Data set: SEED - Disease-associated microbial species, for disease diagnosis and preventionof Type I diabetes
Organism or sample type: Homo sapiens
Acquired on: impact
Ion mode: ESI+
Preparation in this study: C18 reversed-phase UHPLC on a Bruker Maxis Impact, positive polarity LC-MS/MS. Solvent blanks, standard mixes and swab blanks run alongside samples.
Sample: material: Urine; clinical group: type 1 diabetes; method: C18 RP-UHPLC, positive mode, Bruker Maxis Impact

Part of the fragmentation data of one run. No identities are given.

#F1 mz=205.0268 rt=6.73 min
"mass","intensity"
"84.961","100"
"98.988","47"
"101.990","4"
"102.971","19"
"116.999","24"
"135.009","19"
"144.994","14"
"153.018","9"
"163.004","11"
"181.016","11"

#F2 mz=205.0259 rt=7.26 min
"mass","intensity"
"84.961","100"
"98.988","36"
"102.971","12"
"116.999","13"
"120.981","5"
"135.008","15"
"144.993","30"
"163.003","25"

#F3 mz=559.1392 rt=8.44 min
"mass","intensity"
"90.981","5"
"220.937","10"
"240.923","7"
"280.914","5"
"559.135","100"

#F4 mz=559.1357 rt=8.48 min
"mass","intensity"
"226.954","6"
"240.922","9"
"308.909","7"
"382.835","5"
"559.136","100"

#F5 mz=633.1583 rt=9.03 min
"mass","intensity"
"158.965","6"
"226.953","12"
"337.108","100"
"338.112","14"
"633.157","35"

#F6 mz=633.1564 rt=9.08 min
"mass","intensity"
"90.978","4"
"158.963","12"
"226.952","27"
"337.108","100"
"338.112","16"
"339.115","3"
"390.858","5"
"633.157","42"

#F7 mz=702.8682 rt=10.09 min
"mass","intensity"
"90.977","6"
"149.019","3"
"158.965","17"
"216.925","4"
"226.916","5"
"226.952","100"
"227.961","4"
"294.936","5"
"337.105","5"
"362.931","17"
"430.925","4"

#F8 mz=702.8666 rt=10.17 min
"mass","intensity"
"158.965","26"
"226.953","100"
"294.939","9"
"362.931","12"
"430.919","6"
"644.015","5"

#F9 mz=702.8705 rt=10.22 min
"mass","intensity"
"90.977","6"
"149.016","4"
"158.965","26"
"226.953","100"
"265.966","5"
"294.938","9"
"337.107","5"
"362.929","10"
"430.915","10"
"644.016","4"

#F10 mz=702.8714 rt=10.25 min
"mass","intensity"
"90.977","13"
"129.984","4"
"158.964","27"
"216.924","4"
"226.953","100"
"294.938","5"
"337.108","8"
"362.928","16"

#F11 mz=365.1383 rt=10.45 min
"mass","intensity"
"90.977","100"
"129.987","3"
"158.965","50"
"161.019","4"
"163.037","5"
"226.953","25"
"365.139","32"

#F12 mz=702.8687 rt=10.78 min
"mass","intensity"
"90.977","8"
"129.986","4"
"158.965","20"
"226.952","100"
"294.939","6"
"362.928","19"
"430.916","4"

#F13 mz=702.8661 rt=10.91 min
"mass","intensity"
"90.978","6"
"120.986","3"
"158.964","23"
"226.952","100"
"227.956","5"
"265.962","3"
"294.941","7"
"362.927","11"
"430.915","5"

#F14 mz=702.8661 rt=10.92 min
"mass","intensity"
"90.977","8"
"158.965","23"
"226.952","100"
"227.956","4"
"294.941","5"
"362.929","13"
"430.913","5"

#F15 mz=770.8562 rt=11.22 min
"mass","intensity"
"90.977","4"
"158.965","21"
"226.952","100"
"227.956","7"
"294.940","7"
"362.929","22"
"430.914","10"

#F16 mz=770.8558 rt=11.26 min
"mass","intensity"
"90.977","5"
"158.965","16"
"226.952","100"
"294.940","7"
"362.928","17"
"430.916","12"
"498.904","4"

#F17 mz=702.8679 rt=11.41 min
"mass","intensity"
"90.977","5"
"158.963","27"
"226.951","100"
"227.956","6"
"294.940","8"
"362.928","16"
"430.918","5"

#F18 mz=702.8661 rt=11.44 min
"mass","intensity"
"90.976","7"
"158.964","24"
"226.951","100"
"227.954","6"
"294.940","5"
"362.927","15"
"430.918","5"

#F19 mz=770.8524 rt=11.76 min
"mass","intensity"
"90.977","5"
"158.964","17"
"226.951","100"
"227.956","4"
"294.941","9"
"299.010","4"
"362.928","19"
"430.916","14"

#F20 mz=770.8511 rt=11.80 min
"mass","intensity"
"90.977","5"
"158.963","12"
"226.951","100"
"265.960","5"
"294.939","11"
"362.927","25"
"430.913","13"

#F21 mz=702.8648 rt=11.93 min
"mass","intensity"
"90.977","8"
"158.964","21"
"226.951","100"
"227.954","6"
"294.939","7"
"362.928","15"
"430.917","5"

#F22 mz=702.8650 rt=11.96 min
"mass","intensity"
"90.977","6"
"158.964","22"
"226.951","100"
"265.964","3"
"294.940","7"
"362.927","14"
"430.917","5"

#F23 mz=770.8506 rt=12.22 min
"mass","intensity"
"90.977","5"
"158.963","19"
"226.951","100"
"227.954","3"
"288.921","9"
"294.940","5"
"362.926","25"
"430.912","11"

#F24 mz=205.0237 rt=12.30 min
"mass","intensity"
"84.960","100"
"98.986","58"
"102.970","18"
"116.974","4"
"116.997","31"
"120.981","5"
"135.006","14"
"135.978","3"
"144.992","29"
"153.017","9"
"163.002","27"
"181.013","8"

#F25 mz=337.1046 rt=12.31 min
"mass","intensity"
"84.960","16"
"140.917","5"
"158.928","41"
"176.938","28"
"186.920","22"
"194.947","18"
"204.932","19"
"214.917","52"
"215.924","3"
"222.944","23"
"232.928","68"
"250.938","100"
"251.945","3"
"252.936","3"
"254.932","4"
"264.965","3"
"268.948","11"
"337.105","11"

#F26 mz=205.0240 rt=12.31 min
"mass","intensity"
"84.960","100"
"98.986","47"
"102.970","15"
"116.996","22"
"120.979","5"
"135.008","14"
"144.991","23"
"153.018","7"
"163.002","23"
"181.011","7"

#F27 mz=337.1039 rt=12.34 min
"mass","intensity"
"84.960","17"
"102.969","3"
"140.916","5"
"158.927","35"
"176.938","22"
"186.921","22"
"194.948","22"
"204.932","20"
"214.917","46"
"222.943","25"
"232.926","69"
"233.929","3"
"250.938","100"
"252.938","3"
"254.930","4"
"268.948","13"
"337.105","13"
